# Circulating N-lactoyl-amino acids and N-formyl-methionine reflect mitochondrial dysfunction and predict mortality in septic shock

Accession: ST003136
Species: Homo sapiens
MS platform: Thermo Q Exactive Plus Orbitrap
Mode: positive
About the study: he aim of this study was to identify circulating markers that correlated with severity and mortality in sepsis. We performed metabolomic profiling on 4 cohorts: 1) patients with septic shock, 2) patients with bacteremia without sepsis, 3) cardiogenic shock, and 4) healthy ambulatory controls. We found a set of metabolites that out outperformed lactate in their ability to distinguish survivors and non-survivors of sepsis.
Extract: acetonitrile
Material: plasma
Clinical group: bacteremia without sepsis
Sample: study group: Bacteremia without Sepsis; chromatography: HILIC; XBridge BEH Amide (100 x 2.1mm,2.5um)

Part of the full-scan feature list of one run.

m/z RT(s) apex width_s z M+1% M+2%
283.104 182 1.3e6 11 1 10 -
321.060 182 1.3e6 10 1 11 8
193.097 182 5.6e5 11 1 11 -
341.157 182 4.5e5 10 1 13 -
430.295 182 3.0e5 10 1 30 -
359.124 182 2.2e5 17 1 17 -
528.262 182 2.1e5 11 1 29 -
376.063 182 1.7e5 13 1 18 -
452.277 182 1.5e5 10 1 30 -
540.330 182 1.2e5 19 1 25 -
173.043 182 9.3e4 10 - - -
240.003 182 8.2e4 18 - - -
587.182 182 7.8e4 8 - - -
315.134 182 7.5e4 27 - - -
232.981 182 6.7e4 13 - - -
572.226 182 6.6e4 8 - - -
156.077 182 5.7e4 12 - - -
330.098 182 5.6e4 15 - - -
346.112 182 5.3e4 9 - - -
246.108 183 5.3e5 10 1 10 -
224.029 183 4.2e5 18 1 13 -
583.255 183 3.1e5 22 1 39 8
136.062 183 1.3e5 12 - - -
518.316 183 9.7e4 16 2 46 -
197.005 183 8.1e4 12 - - -
107.967 183 6.7e4 30 - - -
526.265 183 6.5e4 37 - - -
448.305 183 5.8e4 12 - - -
97.040 183 5.5e4 39 - - -
545.289 183 5.1e4 11 - - -
326.038 183 5.0e4 11 - - -
216.123 183 4.9e4 12 - - -
334.138 183 4.8e4 17 - - -
279.132 184 5.8e5 8 1 12 -
261.094 184 2.3e5 8 1 9 -
295.106 184 8.2e4 7 - - -
257.149 185 6.1e5 12 1 15 -
441.124 185 2.7e5 6 - - -
199.001 185 1.8e5 28 - - -
562.343 185 1.4e5 13 2 78 -
759.287 185 9.7e4 17 1 44 -
128.954 185 9.3e4 6 - - -
444.124 185 7.1e4 5 - - -
608.342 185 6.2e4 6 - - -
186.124 185 6.1e4 10 - - -
308.183 186 5.5e5 10 1 14 -
138.043 186 4.8e5 5 - - -
311.131 186 3.4e5 8 1 19 37
200.054 186 3.4e5 6 - - -
767.349 186 3.3e5 17 1 46 -
305.197 186 2.4e5 7 - - -
104.992 186 2.0e5 14 - - -
75.055 186 1.9e5 26 - - -
160.025 186 1.6e5 5 - - -
174.103 186 1.4e5 7 - - -
269.126 186 1.1e5 7 - - -
789.331 186 9.7e4 11 1 41 -
200.997 186 7.9e4 24 - - -
101.071 186 6.8e4 52 - - -
188.176 186 6.5e4 52 - - -
586.360 186 5.7e4 5 - - -
314.147 186 5.6e4 57 - - -
181.010 188 3.4e5 5 - - -
196.984 188 6.4e4 5 - - -
273.084 189 5.9e5 5 - - -
182.104 189 2.5e5 7 - - -
226.069 189 1.7e5 5 - - -
787.315 189 6.5e4 6 - - -
749.515 190 1.2e6 8 1 42 9
396.162 190 5.3e5 6 - - -
272.086 190 4.7e5 5 - - -
254.175 190 3.9e5 7 - - -
124.087 190 3.6e5 105 - - -
481.218 190 3.5e5 13 - - -
765.333 190 3.5e5 8 - - -
628.382 190 2.7e5 14 2 61 -
606.369 190 2.3e5 20 - - -
325.017 190 2.0e5 5 - - -
195.099 190 1.9e5 5 - - -
479.202 190 1.5e5 11 - - -
96.922 190 1.3e5 15 - - -
113.035 191 1.3e6 6 - - -
257.113 191 9.3e5 9 - - -
188.071 191 5.5e5 11 1 17 -
80.948 191 4.5e5 7 - - -
85.028 191 3.6e5 9 - - -
251.102 191 2.8e5 6 - - -
245.077 191 2.4e5 10 - - -
360.203 191 2.2e5 5 - - -
82.945 191 2.2e5 8 - - -
186.076 191 2.0e5 8 - - -
158.118 191 1.8e5 6 - - -
118.065 191 1.7e5 24 - - -
317.056 191 8.7e4 32 - - -
370.172 192 1.4e6 8 - - -
118.086 192 1.3e6 24 - - -
274.201 192 4.4e5 11 - - -
394.172 192 3.4e5 5 - - -
193.163 192 3.2e5 5 - - -
370.208 192 2.9e5 14 - - -
650.395 192 2.5e5 9 2 61 -
672.409 192 2.0e5 8 - - -
584.356 192 1.9e5 20 2 65 -
114.075 193 7.7e5 13 - - -
603.264 193 2.3e5 8 - - -
766.336 193 2.2e5 8 - - -
258.108 193 2.0e5 9 - - -
256.300 193 1.9e5 73 - - -
227.164 193 1.6e5 8 - - -
194.007 193 1.6e5 7 - - -
606.871 193 1.4e5 14 - - -
152.022 195 8.5e5 9 - - -
307.065 195 5.9e5 6 - - -
309.062 195 2.1e5 5 - - -
287.139 195 1.5e5 8 - - -
694.422 195 1.2e5 16 - - -
172.119 196 1.2e6 10 - - -
100.076 196 7.4e5 10 - - -
371.166 196 5.1e5 10 - - -
302.196 196 2.4e5 12 - - -
490.207 196 1.3e5 23 - - -
418.244 196 1.0e5 10 - - -
226.082 197 1.2e6 13 - - -
114.733 197 9.7e5 7 - - -
113.405 197 9.5e5 7 - - -
86.071 197 4.4e5 9 - - -
99.043 197 3.4e5 9 - - -
285.189 197 2.9e5 14 - - -
229.003 197 1.7e5 6 - - -
225.270 197 1.3e5 5 - - -
112.050 198 5.2e5 14 - - -
71.048 198 1.8e5 10 - - -
330.227 199 6.6e5 14 1 20 -
155.093 199 2.0e5 13 - - -
284.185 200 1.3e6 16 - - -
285.083 200 3.3e5 11 - - -
425.189 200 2.5e5 6 - - -
153.041 200 2.4e5 11 - - -
72.044 200 9.1e4 7 - - -
356.192 202 2.5e5 8 - - -
255.145 202 1.2e5 6 - - -
672.409 203 8.4e4 5 - - -
312.130 204 1.4e6 8 1 12 -
180.088 204 4.5e5 8 - - -
285.123 204 2.6e5 13 - - -
96.044 204 1.7e5 10 - - -
200.092 204 1.6e5 12 - - -
514.337 204 1.4e5 6 - - -
79.228 204 1.3e5 5 - - -
79.006 204 1.2e5 5 - - -
105.034 204 9.4e4 7 - - -
574.242 204 6.5e4 6 - - -
230.140 204 6.4e4 38 - - -
284.149 204 5.7e4 6 - - -
150.076 204 5.4e4 5 - - -
88.112 204 4.9e4 18 - - -
272.186 205 1.2e6 10 1 14 -
142.086 205 8.8e5 10 - - -
229.082 205 5.5e5 8 - - -
194.118 205 3.6e5 20 - - -
133.050 205 3.2e5 8 - - -
367.223 205 2.9e5 8 - - -
211.071 205 2.4e5 7 - - -
157.061 205 2.4e5 8 - - -
156.077 205 1.8e5 8 - - -
287.139 205 1.7e5 10 - - -
269.074 205 1.6e5 7 - - -
328.212 205 1.3e5 11 - - -
105.090 205 7.3e4 19 - - -
188.128 205 6.2e4 12 - - -
269.150 205 5.3e4 9 - - -
786.600 205 5.3e4 12 - - -
718.022 205 5.2e4 18 - - -
181.061 206 2.8e5 10 - - -
97.028 206 1.8e5 8 - - -
160.133 206 1.6e5 15 - - -
248.128 206 1.6e5 8 - - -
351.066 206 1.0e5 7 - - -
152.057 206 8.8e4 7 - - -
257.150 208 1.4e6 8 1 12 -
100.112 208 1.1e6 5 - - -
159.051 208 1.3e5 9 - - -
120.011 208 1.1e5 28 - - -
254.118 208 1.1e5 7 - - -
139.087 208 9.1e4 40 - - -
114.128 208 7.2e4 6 - - -
318.227 208 7.2e4 10 - - -
243.128 208 6.6e4 8 - - -
83.086 208 6.3e4 5 - - -
240.071 208 6.1e4 12 - - -
200.128 208 5.9e4 11 - - -
140.034 208 5.6e4 7 - - -
116.107 209 1.3e6 5 - - -
259.093 209 1.2e6 9 1 12 -
125.164 209 4.9e5 5 - - -
139.050 209 4.5e5 10 - - -
91.054 209 3.2e5 5 - - -
223.071 209 3.2e5 9 - - -
122.024 209 1.8e5 7 - - -
169.061 209 1.8e5 9 - - -
